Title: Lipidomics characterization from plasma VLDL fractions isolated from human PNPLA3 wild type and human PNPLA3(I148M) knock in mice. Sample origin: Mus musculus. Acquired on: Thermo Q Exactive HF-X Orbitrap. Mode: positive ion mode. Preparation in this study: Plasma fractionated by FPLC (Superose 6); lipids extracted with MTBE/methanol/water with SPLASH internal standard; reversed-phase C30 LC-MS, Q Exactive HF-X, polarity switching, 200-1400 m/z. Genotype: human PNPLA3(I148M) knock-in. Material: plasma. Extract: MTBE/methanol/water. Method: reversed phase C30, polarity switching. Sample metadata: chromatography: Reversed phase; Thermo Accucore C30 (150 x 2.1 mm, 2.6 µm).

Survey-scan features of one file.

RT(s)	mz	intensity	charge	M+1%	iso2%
431	740.7002	1.0e5	-	-	-
432	760.6659	2.8e5	-	-	-
432	216.1457	1.3e5	-	-	-
433	787.6684	1.1e5	-	-	-
434	327.3004	1.0e5	-	-	-
435	392.3734	1.2e5	-	-	-
435	224.9416	1.2e5	-	-	-
435	429.2404	1.1e5	-	-	-
435	295.2244	1.1e5	-	-	-
436	746.6763	4.7e5	-	-	-
436	420.3682	2.1e5	-	-	-
436	759.6735	1.8e5	-	-	-
436	364.3055	1.2e5	-	-	-
437	665.5973	3.9e5	1	46	-
437	739.5739	3.7e5	-	-	-
437	684.6125	2.3e5	-	-	-
437	875.7564	1.6e5	-	-	-
438	791.6893	2.2e5	-	-	-
438	761.6922	2.0e5	-	-	-
438	266.1728	1.8e5	-	-	-
438	256.2271	1.2e5	-	-	-
438	208.1696	1.2e5	-	-	-
438	455.2963	1.1e5	-	-	-
438	505.5095	1.1e5	-	-	-
439	760.6972	1.3e5	-	-	-
440	747.6831	2.8e5	1	29	-
440	740.5780	1.8e5	1	48	-
440	726.6112	1.8e5	-	-	-
440	339.1390	1.1e5	-	-	-
441	683.6094	4.4e5	-	-	-
441	353.3025	1.4e5	-	-	-
441	475.3937	1.1e5	-	-	-
441	771.6725	1.0e5	-	-	-
441	294.9388	1.0e5	-	-	-
442	726.6923	1.4e5	-	-	-
443	520.3332	1.0e5	-	-	-
443	702.2143	4.2e5	-	-	-
443	406.3291	3.6e5	-	-	-
443	703.2146	3.2e5	1	68	-
443	769.7148	1.9e5	-	-	-
443	701.6909	1.2e5	-	-	-
443	786.6858	1.2e5	-	-	-
443	279.1064	1.1e5	-	-	-
443	231.1201	1.1e5	-	-	-
444	725.6879	3.2e5	-	-	-
447	378.3207	1.1e5	-	-	-
447	265.2022	1.0e5	-	-	-
447	517.2567	1.0e5	-	-	-
450	391.3418	1.1e5	-	-	-
450	716.6310	1.8e5	-	-	-
455	760.6971	1.2e5	-	-	-
457	720.6531	1.3e5	-	-	-
458	679.6355	3.3e5	1	48	-
460	224.0117	1.3e5	-	-	-
460	834.6153	1.1e5	-	-	-
461	470.4205	3.0e5	1	37	-
461	203.1504	1.1e5	-	-	-
461	215.1755	1.0e5	-	-	-
464	421.3519	1.2e5	-	-	-
465	492.4028	1.9e5	-	-	-
465	270.2427	2.2e5	-	-	-
465	307.0314	1.2e5	-	-	-
468	517.2567	1.1e5	-	-	-
470	419.3155	1.7e5	-	-	-
470	227.1006	1.1e5	-	-	-
471	478.4105	1.3e5	-	-	-
472	437.3609	1.8e5	-	-	-
472	231.1349	1.0e5	-	-	-
479	348.0582	1.2e5	-	-	-
479	266.1476	1.1e5	-	-	-
480	309.1674	1.2e5	-	-	-
480	320.0359	1.1e5	-	-	-
480	211.0927	1.0e5	-	-	-
481	331.2088	1.1e5	-	-	-
483	339.3452	3.9e5	-	-	-
496	312.3259	2.6e5	-	-	-
496	361.3272	1.3e5	-	-	-
497	423.3451	2.3e5	-	-	-
497	355.3682	1.1e5	-	-	-
502	441.2980	2.0e5	-	-	-
503	223.0699	1.9e5	-	-	-
504	751.6338	3.2e5	1	61	-
504	404.3314	1.3e5	-	-	-
504	270.1558	1.2e5	-	-	-
504	225.0654	1.2e5	-	-	-
504	466.3766	1.0e5	-	-	-
505	256.0869	1.4e5	-	-	-
510	709.6822	1.8e5	-	-	-
510	492.4030	1.1e5	-	-	-
512	225.1961	1.0e5	-	-	-
512	279.1064	1.1e5	-	-	-
512	220.9346	1.1e5	-	-	-
513	360.3236	4.9e5	-	-	-
514	778.2322	2.0e5	1	45	-
514	256.1541	1.1e5	-	-	-
515	776.2330	2.7e5	-	-	-
516	777.2339	2.4e5	-	-	-
517	283.1876	1.1e5	-	-	-
521	229.1047	1.1e5	-	-	-
522	404.3315	1.2e5	-	-	-
528	385.2925	1.1e5	-	-	-
528	231.1350	1.0e5	-	-	-
528	291.2723	1.0e5	-	-	-
529	656.5104	1.2e5	-	-	-
540	319.0337	1.0e5	-	-	-
550	211.1442	1.1e5	-	-	-
554	302.2337	1.2e5	-	-	-
563	496.3850	1.0e5	-	-	-
568	512.5041	1.8e5	-	-	-
568	516.4261	1.3e5	-	-	-
570	256.0869	1.3e5	-	-	-
570	685.6233	1.0e5	-	-	-
570	725.6883	1.0e5	-	-	-
574	626.2163	1.0e5	-	-	-
576	216.1595	1.0e5	-	-	-
577	340.3576	1.2e5	-	-	-
578	378.3210	1.0e5	-	-	-
579	786.6325	4.7e5	1	42	-
581	293.2698	1.1e5	-	-	-
582	447.3451	1.6e5	-	-	-
585	215.1755	1.1e5	-	-	-
585	291.2536	1.0e5	-	-	-
589	546.4886	1.2e5	-	-	-
590	850.2523	2.7e5	1	67	64
593	204.1239	1.0e5	-	-	-
597	201.1598	1.4e5	-	-	-
600	295.2242	1.0e5	-	-	-
605	239.0802	1.0e5	-	-	-
608	266.1966	1.4e5	-	-	-
608	322.2529	1.2e5	-	-	-
608	487.3608	1.1e5	-	-	-
608	265.0908	1.0e5	-	-	-
612	745.6574	4.0e5	-	-	-
612	295.2492	1.0e5	-	-	-
616	674.6201	3.5e5	1	55	-
616	660.6090	2.1e5	-	-	-
616	407.3353	1.0e5	-	-	-
617	220.9347	1.0e5	-	-	-
618	639.5824	2.0e5	-	-	-
618	807.5617	1.2e5	-	-	-
619	638.6281	3.3e5	1	25	-
619	746.6591	2.1e5	-	-	-
620	322.2529	1.3e5	-	-	-
620	266.1385	1.1e5	-	-	-
623	528.4992	1.4e5	-	-	-
624	231.1202	1.4e5	-	-	-
624	830.5550	1.2e5	-	-	-
624	208.1695	1.2e5	-	-	-
627	227.1006	1.1e5	-	-	-
628	546.2855	1.0e5	-	-	-
629	806.5543	2.1e5	-	-	-
629	800.5928	1.9e5	-	-	-
629	237.1344	1.8e5	-	-	-
629	310.2351	1.4e5	-	-	-
631	318.3003	1.0e5	-	-	-
633	270.1559	1.1e5	-	-	-
635	701.5612	2.2e5	-	-	-
636	531.4083	1.1e5	-	-	-
637	293.1723	1.2e5	-	-	-
638	211.0926	1.0e5	-	-	-
639	271.1765	1.0e5	-	-	-
639	239.0802	1.1e5	-	-	-
639	700.6371	1.0e5	-	-	-
644	255.0750	1.0e5	-	-	-
646	331.2090	1.2e5	-	-	-
647	705.5912	3.3e5	1	51	-
648	494.4765	2.6e5	-	-	-
650	209.1649	1.2e5	-	-	-
651	874.5582	1.6e5	-	-	-
656	830.5659	1.6e5	1	57	-
656	318.3004	1.0e5	-	-	-
657	800.5931	1.7e5	-	-	-
658	663.6407	1.4e5	-	-	-
658	327.2018	1.1e5	-	-	-
659	780.5547	1.4e5	-	-	-
660	280.0967	1.2e5	-	-	-
660	496.3853	1.2e5	-	-	-
661	277.2021	1.2e5	-	-	-
662	487.3611	4.8e5	-	-	-
662	415.3035	3.3e5	-	-	-
662	336.3259	3.1e5	-	-	-
662	429.3193	2.7e5	-	-	-
662	277.0694	2.0e5	-	-	-
662	457.2774	1.8e5	-	-	-
662	385.2926	1.6e5	-	-	-
662	256.0869	1.6e5	-	-	-
662	255.1450	1.4e5	-	-	-
662	293.2699	1.3e5	-	-	-
662	243.0195	1.2e5	-	-	-
662	266.2228	1.2e5	-	-	-
662	512.3014	1.1e5	-	-	-
662	225.1605	1.1e5	-	-	-
662	546.2857	1.1e5	-	-	-
662	240.1706	1.0e5	-	-	-
662	771.6728	1.0e5	-	-	-
662	263.1867	1.0e5	-	-	-
663	216.1457	1.2e5	-	-	-
665	924.2707	1.7e5	1	92	82
667	228.1457	1.3e5	-	-	-
669	268.1021	1.0e5	-	-	-
